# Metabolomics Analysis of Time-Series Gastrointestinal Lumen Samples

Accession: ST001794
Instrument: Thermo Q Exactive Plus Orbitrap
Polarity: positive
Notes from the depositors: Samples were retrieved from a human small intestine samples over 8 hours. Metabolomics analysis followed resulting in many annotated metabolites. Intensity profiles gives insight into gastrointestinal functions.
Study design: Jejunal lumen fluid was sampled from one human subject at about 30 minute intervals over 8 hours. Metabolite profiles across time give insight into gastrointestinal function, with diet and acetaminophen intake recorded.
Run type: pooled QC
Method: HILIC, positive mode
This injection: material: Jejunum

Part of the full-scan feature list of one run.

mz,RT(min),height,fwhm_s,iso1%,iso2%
479.2992,7.33,2.9e5,7,-,-
186.1293,7.33,2.5e5,4,-,-
284.1000,7.34,6.9e5,2,-,-
306.0817,7.34,4.5e5,2,-,-
238.1081,7.34,3.6e5,3,-,-
322.0559,7.34,3.3e5,2,-,-
456.2829,7.34,2.6e5,3,-,-
152.0572,7.35,2.6e5,3,-,-
151.0970,7.35,2.3e5,46,-,-
347.0960,7.36,2.8e5,3,-,-
514.3249,7.36,2.2e5,3,-,-
88.0759,7.37,2.2e6,2,-,-
214.0307,7.38,5.0e5,11,-,-
249.1276,7.38,3.1e5,2,-,-
237.1241,7.39,7.5e5,4,16,-
224.1137,7.39,6.2e5,3,-,-
396.2144,7.39,2.8e5,3,-,-
246.0957,7.40,7.7e5,3,5,-
281.1505,7.40,7.6e5,3,17,-
214.1502,7.41,4.5e5,3,-,-
129.1217,7.41,2.1e6,4,6,-
112.0953,7.41,4.4e5,6,-,-
255.1348,7.41,3.9e5,3,-,-
277.1166,7.41,2.5e5,2,-,-
214.1438,7.42,2.6e5,3,-,-
118.0655,7.43,1.5e6,2,-,-
115.1233,7.44,1.8e6,7,-,-
102.1280,7.44,1.6e6,8,-,-
88.1123,7.44,6.6e5,39,-,-
100.1123,7.44,6.2e5,11,-,-
240.1239,7.44,5.4e5,3,7,-
118.0654,7.46,1.7e6,3,-,-
220.0975,7.46,3.5e5,3,-,-
116.1073,7.47,1.1e6,21,-,-
212.1291,7.47,2.3e5,5,-,-
115.1233,7.47,1.7e6,3,-,-
214.0357,7.49,3.8e5,8,-,-
366.1557,7.49,2.8e5,2,-,-
118.0654,7.50,1.7e6,10,-,-
217.1552,7.50,1.3e6,3,13,-
88.1123,7.50,6.5e5,8,-,-
102.1280,7.51,1.5e6,7,-,-
282.1206,7.51,1.5e6,3,10,-
347.0960,7.51,3.7e5,4,-,-
87.0919,7.51,3.1e5,43,-,-
295.1661,7.53,4.9e5,2,-,-
244.1124,7.53,4.1e5,3,-,-
133.0321,7.53,7.5e5,3,-,-
139.0522,7.53,6.0e5,1,10,-
276.1351,7.53,3.8e5,3,-,-
529.2954,7.53,2.3e5,3,-,-
196.1087,7.54,4.5e5,3,-,-
194.0229,7.54,4.4e5,3,-,-
176.0113,7.54,3.0e5,3,-,-
94.0654,7.54,2.6e5,3,-,-
104.0531,7.54,2.5e5,3,-,-
200.9888,7.54,2.2e5,3,-,-
88.0759,7.55,2.2e6,12,-,-
139.0524,7.55,9.8e5,1,6,-
157.1027,7.55,3.5e5,3,-,-
93.0576,7.55,2.4e5,3,-,-
116.0473,7.55,2.3e5,3,-,-
141.0824,7.55,5.3e5,3,-,-
214.1450,7.55,4.0e5,7,-,-
202.0731,7.55,3.5e5,3,-,-
298.1158,7.55,2.9e5,4,-,-
267.1349,7.57,2.7e5,2,-,-
407.1169,7.57,2.1e5,6,-,-
237.1242,7.58,8.0e5,2,12,-
433.2379,7.59,2.5e5,2,-,-
144.1024,7.59,2.2e5,3,-,-
116.1073,7.60,1.1e6,4,-,-
244.0801,7.60,7.7e5,15,-,-
279.1348,7.60,4.0e5,10,22,-
317.0853,7.61,8.5e5,4,13,-
86.0603,7.61,4.4e5,3,-,-
103.0869,7.61,2.3e5,2,-,-
118.0657,7.62,1.4e6,3,-,-
236.1501,7.62,9.1e5,2,12,-
311.1223,7.62,3.6e5,3,-,-
255.0985,7.62,4.3e5,3,-,-
330.2034,7.62,4.2e5,3,-,-
187.1083,7.63,5.3e5,3,-,-
70.0654,7.64,1.2e6,10,-,-
113.1076,7.65,2.1e6,3,-,-
88.0759,7.65,2.0e6,4,-,-
88.1123,7.65,7.8e5,8,-,-
74.0990,7.65,3.1e5,5,-,-
351.0326,7.65,2.2e5,2,-,-
223.1085,7.66,5.9e5,2,-,-
219.0273,7.67,6.9e5,10,11,6
203.0421,7.67,2.6e5,9,-,-
194.1182,7.68,2.1e6,16,-,-
383.1172,7.68,8.8e5,3,9,-
117.1390,7.68,7.3e5,5,9,-
203.0444,7.68,2.2e5,9,-,-
72.0810,7.69,9.3e5,3,-,-
267.1350,7.69,2.7e5,3,-,-
293.0576,7.70,2.0e6,3,13,4
315.0396,7.70,5.1e5,3,16,-
116.1074,7.71,1.5e6,8,-,-
74.0942,7.71,4.0e5,9,-,-
207.0594,7.71,2.3e5,3,-,-
246.0957,7.72,2.1e6,2,6,-
102.1280,7.72,1.5e6,10,-,-
140.0686,7.72,9.3e5,7,-,-
180.0872,7.72,5.1e5,8,-,-
274.1772,7.72,3.1e5,3,-,-
74.1083,7.73,3.8e5,5,-,-
223.1085,7.73,2.5e5,3,-,-
118.1229,7.73,2.5e5,41,-,-
115.1233,7.74,1.9e6,11,-,-
214.0303,7.74,3.5e5,3,-,-
180.0497,7.74,1.2e6,8,-,-
114.0917,7.74,7.3e5,3,-,-
88.1123,7.74,7.1e5,3,-,-
158.0677,7.76,2.9e5,12,-,-
160.0973,7.76,1.5e6,2,7,-
100.1123,7.76,5.9e5,11,-,-
226.0458,7.77,4.6e5,3,-,-
215.1396,7.79,1.7e6,5,-,-
146.0928,7.79,6.7e5,3,-,-
203.1396,7.80,8.1e5,11,11,-
233.1503,7.80,4.5e5,11,-,-
158.9645,7.80,1.4e6,3,-,-
72.0810,7.80,1.3e6,3,-,-
122.1086,7.80,1.1e6,2,-,-
182.0818,7.82,1.3e6,11,-,-
104.0709,7.82,2.9e5,10,-,-
167.1358,7.82,2.7e5,8,-,-
102.1280,7.83,1.4e6,3,-,-
241.1554,7.83,7.4e5,18,21,-
74.1083,7.83,3.9e5,6,-,-
122.1086,7.84,1.1e6,2,-,-
77.1092,7.84,7.1e5,10,-,-
230.1586,7.84,2.4e5,8,-,-
189.1239,7.84,9.9e5,9,11,-
167.0788,7.84,5.3e5,6,-,-
127.1402,7.84,3.8e5,11,-,-
146.1180,7.85,6.8e5,6,-,-
160.0349,7.85,6.2e5,6,-,-
218.1521,7.85,4.9e5,7,-,-
306.0760,7.85,4.6e5,10,-,-
185.1153,7.85,2.7e5,7,-,-
157.0840,7.85,2.2e5,5,-,-
188.1172,7.86,2.9e5,7,-,-
214.1473,7.87,4.6e5,12,-,-
220.1678,7.87,2.8e5,6,-,-
64.0161,7.87,2.4e6,6,2,-
294.9398,7.87,2.1e6,5,3,-
430.9149,7.87,2.1e6,10,7,-
170.1008,7.87,1.7e6,6,-,-
72.0810,7.87,1.6e6,4,-,-
498.9026,7.87,1.3e6,10,8,-
225.0353,7.87,1.0e6,6,-,-
702.8656,7.87,7.8e5,9,-,-
634.8780,7.87,7.7e5,9,8,-
770.8527,7.87,6.2e5,7,10,-
266.1607,7.87,5.3e5,8,-,-
838.8408,7.87,4.6e5,8,-,-
169.1704,7.87,4.1e5,63,-,-
273.0564,7.87,3.9e5,6,-,-
173.0789,7.87,3.8e5,10,-,-
104.9926,7.87,2.9e5,5,-,-
736.8585,7.87,2.7e5,4,-,-
298.0261,7.87,2.7e5,9,-,-
304.0600,7.87,2.6e5,4,-,-
255.1011,7.87,2.2e5,5,-,-
115.1233,7.88,1.6e6,4,-,-
566.8904,7.88,1.0e6,10,-,-
184.0950,7.88,7.6e5,7,-,-
271.0409,7.88,4.8e5,5,-,-
246.1456,7.88,3.5e5,6,-,-
96.0810,7.88,3.1e5,14,-,-
238.0884,7.88,3.1e5,6,-,-
258.1322,7.88,3.0e5,6,-,-
211.1059,7.89,4.5e5,7,-,-
207.0729,7.89,4.4e5,8,-,-
102.1280,7.90,1.7e6,4,-,-
116.1073,7.90,1.7e6,11,-,-
219.1345,7.90,8.5e5,4,-,-
359.2298,7.90,2.2e5,3,-,-
347.0958,7.91,5.2e5,9,-,-
144.1024,7.91,2.8e5,3,-,-
387.1484,7.92,3.3e5,6,-,-
155.0820,7.93,2.4e5,3,-,-
72.0810,7.94,1.8e6,6,-,-
233.0639,7.94,2.5e5,9,-,-
88.0759,7.95,2.4e6,4,-,-
114.0917,7.95,1.2e6,13,-,-
100.1123,7.96,8.8e5,12,-,-
259.0933,7.96,5.6e5,3,-,-
425.2519,7.97,3.9e5,5,28,-
144.1387,7.97,3.0e5,40,-,-
214.0326,7.97,6.2e5,13,-,-
262.0387,7.97,2.3e5,3,-,-
156.1500,7.98,4.4e5,49,7,-
310.1770,7.98,3.7e5,5,27,-
334.1982,7.98,3.6e5,3,-,-
437.1645,7.98,3.0e5,3,-,-
183.1690,7.98,2.3e5,17,-,-
243.1347,7.98,2.2e5,2,-,-
479.1384,7.99,1.5e6,2,16,-
397.1327,7.99,9.3e5,2,-,-
411.1484,7.99,7.9e5,2,16,-
511.1647,7.99,3.5e5,4,22,-
271.0409,7.99,3.1e5,3,-,-
141.0008,8.00,2.3e6,60,-,-
115.1233,8.00,2.2e6,7,7,-
100.1123,8.00,1.0e6,2,-,-
383.1171,8.00,4.3e5,2,-,-
295.1298,8.00,4.1e5,3,-,-
75.0937,8.00,2.8e5,45,-,-
223.1084,8.00,2.7e5,3,-,-
253.1193,8.00,2.5e5,3,-,-
212.2127,8.00,2.3e5,18,-,-
332.1825,8.00,2.1e5,5,-,-
102.1280,8.01,2.1e6,9,-,-
114.0917,8.01,1.5e6,3,-,-
145.1704,8.01,1.3e6,24,-,-
134.1179,8.01,8.8e5,54,-,-
98.0967,8.01,5.5e5,35,-,-
349.1115,8.01,4.7e5,3,-,-
235.1060,8.01,2.7e5,6,-,-
260.1519,8.01,2.4e5,39,-,-
182.1658,8.01,2.0e6,20,-,-
141.1390,8.01,1.9e6,11,-,-
167.1548,8.01,1.0e6,78,-,-
117.1389,8.01,9.8e5,22,-,-
116.1073,8.02,2.5e6,6,8,-
184.1814,8.02,1.9e6,29,-,-
219.1345,8.02,1.9e6,3,9,-
302.1720,8.02,2.4e5,4,-,-
290.1720,8.03,2.6e5,3,-,-
320.1825,8.03,2.2e5,3,-,-
145.1703,8.04,1.2e6,7,-,-
247.1297,8.04,4.2e5,3,-,-
157.1340,8.04,3.1e5,20,-,-
122.0814,8.04,2.8e5,3,-,-
552.2675,8.04,2.2e5,2,-,-
210.1972,8.04,1.7e6,16,15,-
261.1452,8.04,9.7e5,3,12,-
197.0902,8.04,5.8e5,4,-,-
96.0810,8.04,5.5e5,37,-,-
209.0902,8.04,3.5e5,2,-,-
97.0763,8.04,2.4e5,18,-,-
294.1459,8.05,3.9e5,3,24,-
143.1547,8.06,6.2e5,80,7,-
214.1092,8.06,2.2e5,15,-,-
185.1654,8.07,4.0e5,23,-,-
600.3148,8.07,3.3e5,2,-,-
72.0810,8.08,2.0e6,7,-,-
175.1082,8.08,1.7e6,5,10,-
114.0917,8.08,1.4e6,5,-,-
214.0317,8.08,5.8e5,2,-,-
70.0654,8.08,2.0e6,8,-,-
198.0895,8.08,2.5e5,3,-,-
226.1194,8.08,2.4e5,3,-,-
256.0824,8.09,1.3e6,3,17,-
277.0860,8.09,7.0e5,3,11,-
268.1512,8.09,4.3e5,2,-,-
223.0934,8.09,3.2e5,2,-,-
344.1826,8.09,3.2e5,3,-,-
124.0397,8.09,3.0e5,2,-,-
278.0645,8.09,2.6e5,2,-,-
322.1439,8.09,2.5e5,2,-,-
327.0921,8.10,3.3e5,3,-,-
283.1292,8.10,2.6e5,4,-,-
347.1937,8.10,2.6e5,3,-,-
365.1065,8.11,1.5e6,6,18,2
214.0348,8.11,5.3e5,9,-,-
349.1117,8.11,4.8e5,4,17,-
102.1280,8.12,1.8e6,4,-,-
260.1613,8.12,1.1e6,3,14,-
282.1433,8.12,5.8e5,2,-,-
247.1298,8.12,4.7e5,3,-,-
214.0710,8.12,3.1e5,18,-,-
369.1755,8.12,2.3e5,3,-,-
185.1847,8.12,2.2e5,24,-,-
118.0656,8.13,2.1e6,2,-,-
258.1094,8.13,1.8e6,3,10,-
276.1563,8.13,9.5e5,3,12,-
303.1673,8.13,7.0e5,3,-,-
280.0913,8.13,6.3e5,3,-,-
581.2075,8.13,5.9e5,3,31,-
298.1382,8.13,4.8e5,3,-,-
318.1671,8.13,2.9e5,3,-,-
325.1492,8.13,2.9e5,3,-,-
302.0732,8.13,2.5e5,2,-,-
118.0865,8.14,2.0e6,8,-,-
320.1826,8.15,1.1e6,3,14,-
168.0749,8.15,4.3e5,2,-,-
74.1085,8.15,3.7e5,11,-,-
287.1044,8.15,2.9e5,4,-,-
342.1648,8.15,2.7e5,3,-,-
146.0928,8.15,2.5e5,2,-,-
72.0810,8.16,1.9e6,5,-,-
219.1345,8.16,1.6e6,4,9,-
290.1720,8.16,4.6e5,3,-,-
279.1382,8.16,3.9e5,3,-,-
337.1114,8.16,3.7e5,2,-,-
405.2355,8.16,3.5e5,3,-,-
479.1385,8.16,3.5e5,3,-,-
266.1605,8.16,2.5e5,2,-,-
312.1540,8.16,2.2e5,2,-,-
265.1225,8.16,8.3e5,4,9,-
101.0793,8.16,4.4e5,10,-,-
239.1033,8.16,2.9e5,2,-,-
100.1123,8.17,7.8e5,82,-,-
176.0922,8.18,7.3e5,2,-,-
292.2027,8.18,2.9e5,4,-,-
280.1301,8.18,2.4e5,3,-,-
214.0704,8.18,2.2e5,3,-,-
93.0739,8.19,9.5e5,2,-,-
94.0797,8.19,8.1e5,2,-,-
214.0316,8.19,5.7e5,3,-,-
176.0413,8.19,2.8e5,2,-,-
244.1414,8.19,2.7e5,2,-,-
102.1280,8.20,1.8e6,2,-,-
157.0780,8.20,1.4e6,3,-,-
269.1848,8.20,1.2e6,2,-,-
136.0486,8.20,1.1e6,3,-,-
133.0742,8.20,9.9e5,3,-,-
285.1291,8.20,6.5e5,2,-,-
139.0673,8.20,5.2e5,3,-,-
288.1478,8.20,5.2e5,2,-,-
377.2156,8.20,2.8e5,2,-,-
136.0994,8.20,1.8e6,3,8,-
465.2833,8.20,5.7e5,5,30,-
136.0931,8.20,4.9e5,3,-,-
303.1462,8.20,4.6e5,6,12,-
278.1181,8.20,3.3e5,2,-,-
348.1776,8.20,3.3e5,3,-,-
114.0665,8.20,2.9e5,3,-,-
228.1350,8.20,2.3e5,2,-,-
88.0759,8.21,2.4e6,5,-,-
268.1276,8.21,1.5e6,3,10,-
217.1301,8.21,5.6e5,3,-,-
366.2147,8.21,5.3e5,3,-,-
511.2500,8.21,2.5e5,3,-,-
680.3609,8.21,2.3e5,2,-,-
260.1614,8.22,1.7e6,3,13,-
282.1433,8.22,1.4e6,2,-,-
214.0356,8.22,4.3e5,4,-,-
342.1567,8.22,4.1e5,3,-,-
440.2519,8.22,2.4e5,4,-,-
325.1768,8.22,2.2e5,4,-,-
283.1296,8.22,2.2e5,3,-,-
118.0654,8.23,2.4e6,7,-,-
205.1189,8.23,2.2e6,3,9,-
227.1009,8.23,1.9e6,3,9,-
314.1720,8.23,1.5e6,5,18,-
187.1083,8.23,1.3e6,6,-,-
146.0816,8.23,1.0e6,4,-,-
383.1911,8.23,6.1e5,2,-,-
361.2093,8.23,5.8e5,2,-,-
359.2662,8.23,4.4e5,3,-,-
137.0381,8.23,3.7e5,5,-,-
198.0880,8.23,3.0e5,2,-,-
320.1254,8.23,2.3e5,3,-,-
214.1480,8.23,6.0e5,16,8,-
209.0902,8.23,4.7e5,4,-,-
270.1459,8.23,4.7e5,5,12,-
247.0933,8.23,3.9e5,3,-,-
298.1381,8.23,3.8e5,3,-,-
205.0688,8.23,3.0e5,4,-,-
276.1564,8.23,2.9e5,3,-,-
134.0192,8.23,2.7e5,6,-,-
349.1115,8.23,2.5e5,3,-,-
511.1644,8.23,2.4e5,5,-,-
266.1606,8.24,1.8e6,3,11,-
138.0442,8.24,3.1e5,4,-,-
337.1115,8.25,9.7e5,3,14,-
176.0922,8.25,9.6e5,3,4,-
184.9862,8.25,2.5e5,22,-,-
102.1280,8.26,1.7e6,4,-,-
479.1385,8.26,1.4e6,3,16,-
291.1436,8.26,2.8e5,3,-,-
636.3007,8.27,3.1e5,3,41,-
247.1296,8.28,2.3e6,3,12,-
229.1189,8.28,7.9e5,2,10,-
269.1116,8.28,7.3e5,3,12,-
321.0801,8.28,2.6e5,3,-,-
115.1233,8.29,1.5e6,3,-,-
281.1140,8.29,1.1e6,2,14,-
70.0654,8.29,9.1e5,20,-,-
307.1008,8.29,8.7e5,3,9,-
244.0935,8.29,5.4e5,3,-,-
320.1826,8.29,3.0e5,3,-,-
102.1280,8.30,1.8e6,5,-,-
214.1447,8.30,5.2e5,5,-,-
214.1023,8.31,9.3e5,36,-,-
263.0746,8.31,1.6e6,3,9,-
72.0810,8.31,1.5e6,3,-,-
381.1776,8.31,2.2e5,3,-,-
83.0606,8.32,1.3e6,44,-,-
129.1025,8.32,2.3e5,7,-,-
266.1606,8.33,2.3e6,4,13,-
156.9641,8.33,2.4e5,6,-,-
118.0616,8.34,1.3e6,3,-,-
